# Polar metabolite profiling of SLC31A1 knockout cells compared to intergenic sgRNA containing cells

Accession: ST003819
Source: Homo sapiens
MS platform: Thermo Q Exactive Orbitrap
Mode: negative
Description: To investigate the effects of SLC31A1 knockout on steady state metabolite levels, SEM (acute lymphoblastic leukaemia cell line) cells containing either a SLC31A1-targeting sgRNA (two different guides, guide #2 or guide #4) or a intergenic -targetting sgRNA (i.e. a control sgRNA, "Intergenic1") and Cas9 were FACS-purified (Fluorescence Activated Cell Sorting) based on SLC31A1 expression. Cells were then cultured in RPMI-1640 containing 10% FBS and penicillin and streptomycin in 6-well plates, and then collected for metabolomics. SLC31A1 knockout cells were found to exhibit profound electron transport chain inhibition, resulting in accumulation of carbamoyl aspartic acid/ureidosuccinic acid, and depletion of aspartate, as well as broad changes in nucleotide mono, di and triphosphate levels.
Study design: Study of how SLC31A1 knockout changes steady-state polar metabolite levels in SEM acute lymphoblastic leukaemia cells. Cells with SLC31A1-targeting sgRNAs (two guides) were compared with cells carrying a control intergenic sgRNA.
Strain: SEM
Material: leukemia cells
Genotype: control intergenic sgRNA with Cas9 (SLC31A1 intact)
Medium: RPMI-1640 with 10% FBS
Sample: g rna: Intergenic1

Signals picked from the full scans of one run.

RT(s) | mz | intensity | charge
453 | 123.999 | 3.3e6 | -
456 | 105.019 | 2.1e7 | -
458 | 190.094 | 2.6e6 | -
458 | 261.061 | 1.8e6 | 1
459 | 208.993 | 1.6e6 | -
460 | 233.047 | 7.2e6 | 1
460 | 232.051 | 1.7e6 | -
461 | 105.019 | 8.3e7 | 1
461 | 219.032 | 6.8e7 | 1
461 | 218.035 | 1.7e7 | 1
461 | 119.035 | 4.7e6 | 1
463 | 253.002 | 5.7e6 | 1
464 | 330.980 | 1.9e6 | 1
470 | 625.951 | 1.9e6 | -
475 | 128.007 | 1.5e6 | -
479 | 127.004 | 3.0e7 | -
479 | 566.967 | 2.5e6 | 1
480 | 170.994 | 1.8e7 | 1
481 | 190.036 | 3.6e6 | -
482 | 130.015 | 3.6e6 | 1
487 | 123.999 | 3.4e6 | -
487 | 106.996 | 1.7e6 | -
488 | 135.030 | 2.4e7 | -
488 | 94.980 | 8.7e6 | -
489 | 133.014 | 2.3e6 | -
493 | 133.014 | 2.3e6 | 1
494 | 201.052 | 2.5e6 | 1
496 | 335.043 | 6.5e7 | 1
496 | 334.047 | 1.6e7 | -
496 | 349.039 | 1.7e6 | 1
497 | 327.057 | 4.2e6 | 1
497 | 369.013 | 2.0e6 | 1
499 | 103.004 | 3.9e7 | 1
499 | 293.068 | 1.6e6 | -
500 | 163.025 | 1.3e8 | 1
500 | 337.058 | 6.2e7 | 1
500 | 336.062 | 1.5e7 | -
500 | 94.981 | 8.5e6 | -
500 | 329.073 | 3.2e6 | 1
501 | 339.074 | 2.9e7 | 1
501 | 371.029 | 2.2e6 | 1
502 | 165.040 | 2.9e8 | 1
502 | 307.048 | 5.4e7 | 1
502 | 306.051 | 1.4e7 | -
502 | 338.078 | 7.3e6 | -
503 | 309.063 | 6.6e7 | 1
503 | 308.067 | 1.7e7 | -
503 | 147.030 | 3.7e6 | 1
503 | 341.018 | 3.3e6 | 1
503 | 75.009 | 2.8e6 | -
503 | 343.034 | 2.6e6 | 1
503 | 245.043 | 2.5e6 | 1
504 | 135.030 | 2.5e8 | 1
504 | 313.023 | 3.3e6 | 1
504 | 263.058 | 2.2e6 | 1
504 | 165.034 | 1.6e6 | -
505 | 279.053 | 8.1e7 | 1
505 | 278.056 | 2.1e7 | -
510 | 136.033 | 1.1e7 | -
511 | 320.998 | 1.7e6 | 1
512 | 242.067 | 6.3e6 | 1
514 | 96.970 | 4.5e6 | -
516 | 85.029 | 3.6e6 | -
517 | 133.014 | 3.7e6 | 1
517 | 101.024 | 3.3e6 | 1
517 | 88.004 | 3.1e6 | -
517 | 293.051 | 2.0e6 | -
518 | 190.036 | 2.5e7 | 1
518 | 145.014 | 1.3e7 | 1
518 | 96.970 | 5.2e6 | -
518 | 98.967 | 2.2e6 | -
518 | 160.025 | 2.1e6 | -
518 | 362.054 | 1.6e6 | 1
519 | 129.019 | 4.3e7 | 1
519 | 191.020 | 2.7e7 | 1
519 | 85.029 | 4.0e6 | 1
519 | 390.049 | 2.2e6 | 1
519 | 99.009 | 1.5e6 | -
520 | 363.038 | 1.0e7 | 1
520 | 391.032 | 6.9e6 | 1
520 | 365.053 | 6.0e6 | 1
520 | 383.047 | 5.7e6 | 1
520 | 390.036 | 1.8e6 | -
522 | 362.041 | 2.7e6 | -
522 | 138.020 | 2.7e6 | 1
522 | 87.009 | 2.2e6 | -
522 | 219.051 | 1.6e6 | 1
522 | 364.057 | 1.5e6 | -
523 | 586.992 | 2.5e6 | 1
524 | 213.982 | 2.6e6 | -
525 | 197.808 | 1.5e7 | -
525 | 195.811 | 1.1e7 | -
525 | 199.805 | 7.1e6 | -
525 | 134.895 | 3.5e6 | -
525 | 160.842 | 2.4e6 | -
525 | 162.839 | 2.3e6 | -
525 | 201.802 | 1.5e6 | -
529 | 231.051 | 3.7e6 | 1
532 | 163.073 | 1.6e6 | -
532 | 295.885 | 1.5e6 | 1
533 | 87.009 | 5.3e6 | 1
533 | 161.009 | 5.2e6 | 1
533 | 231.062 | 1.7e6 | 1
534 | 309.063 | 6.0e6 | 1
534 | 353.053 | 2.4e6 | -
534 | 308.067 | 1.7e6 | -
537 | 165.040 | 3.1e8 | -
537 | 130.051 | 1.7e6 | 1
538 | 195.051 | 4.5e6 | 1
538 | 369.085 | 1.8e6 | 1
539 | 87.009 | 3.1e6 | -
540 | 165.040 | 3.8e8 | 1
540 | 339.074 | 2.0e8 | 1
540 | 338.078 | 4.9e7 | -
540 | 331.088 | 3.4e6 | 1
540 | 373.045 | 3.3e6 | 1
542 | 353.070 | 2.5e6 | 1
544 | 168.012 | 1.8e6 | -
546 | 331.072 | 8.4e6 | -
555 | 115.004 | 8.3e6 | 1
559 | 145.062 | 1.6e7 | 1
561 | 94.980 | 1.3e7 | -
563 | 217.035 | 4.3e6 | 1
563 | 101.024 | 1.7e6 | 1
564 | 131.046 | 1.7e6 | -
565 | 124.007 | 1.3e7 | 1
568 | 131.046 | 2.2e6 | -
571 | 323.062 | 4.7e6 | 1
572 | 261.073 | 1.6e6 | 1
574 | 188.056 | 4.7e6 | 1
578 | 458.902 | 1.5e6 | -
582 | 277.056 | 2.7e6 | 1
582 | 229.976 | 1.6e6 | 1
583 | 182.009 | 2.7e6 | 1
583 | 247.046 | 2.0e6 | 1
587 | 214.049 | 1.7e6 | -
589 | 96.969 | 3.5e6 | -
590 | 130.051 | 2.1e6 | -
590 | 315.081 | 1.5e6 | 1
591 | 146.046 | 9.8e7 | 1
591 | 147.049 | 5.5e6 | 1
591 | 182.059 | 4.5e6 | 1
591 | 244.059 | 2.4e6 | 1
591 | 102.056 | 2.0e6 | 1
591 | 152.060 | 2.0e6 | -
592 | 128.035 | 2.6e7 | 1
592 | 409.099 | 1.8e6 | 1
593 | 174.041 | 4.8e7 | 1
601 | 137.041 | 2.1e6 | -
601 | 132.030 | 2.1e6 | 1
604 | 503.054 | 2.0e7 | 1
604 | 304.061 | 5.3e6 | 1
604 | 506.058 | 2.8e6 | 1
605 | 75.009 | 7.9e6 | 1
606 | 171.006 | 4.6e6 | 1
607 | 426.022 | 1.8e6 | 1
611 | 106.996 | 3.2e6 | -
612 | 164.056 | 4.1e6 | 1
615 | 146.046 | 2.1e6 | -
619 | 606.074 | 4.8e6 | 1
620 | 277.943 | 2.0e7 | 1
620 | 117.019 | 2.3e6 | 1
621 | 217.035 | 3.2e6 | 1
624 | 87.009 | 3.9e6 | -
626 | 111.009 | 2.2e6 | -
628 | 191.020 | 1.6e7 | 1
628 | 147.030 | 1.5e7 | -
628 | 101.024 | 2.2e6 | -
628 | 383.047 | 2.0e6 | 1
629 | 129.019 | 1.1e7 | 1
629 | 87.009 | 4.9e6 | 1
629 | 209.030 | 4.3e6 | 1
629 | 401.057 | 2.4e6 | 1
629 | 111.009 | 2.3e6 | -
629 | 391.032 | 2.0e6 | 1
629 | 427.054 | 1.6e6 | 1
630 | 409.043 | 3.6e6 | 1
633 | 75.009 | 8.9e6 | 1
635 | 145.014 | 8.7e6 | 1
635 | 407.027 | 4.7e6 | 1
635 | 101.024 | 4.4e6 | 1
635 | 425.038 | 4.1e6 | 1
637 | 163.025 | 1.7e7 | 1
637 | 207.015 | 1.6e7 | 1
637 | 75.009 | 1.1e7 | 1
637 | 423.022 | 6.6e6 | 1
637 | 415.036 | 2.3e6 | 1
637 | 422.026 | 1.6e6 | -
641 | 106.996 | 2.7e6 | -
642 | 105.019 | 7.6e6 | -
645 | 245.971 | 7.8e6 | 1
645 | 103.004 | 2.0e6 | -
645 | 87.009 | 2.0e6 | -
648 | 377.017 | 2.2e6 | 1
649 | 395.027 | 2.2e6 | 1
651 | 177.004 | 1.3e7 | 1
651 | 115.004 | 3.3e6 | -
652 | 105.019 | 6.6e7 | 1
653 | 363.001 | 7.0e7 | 1
653 | 362.005 | 1.7e7 | -
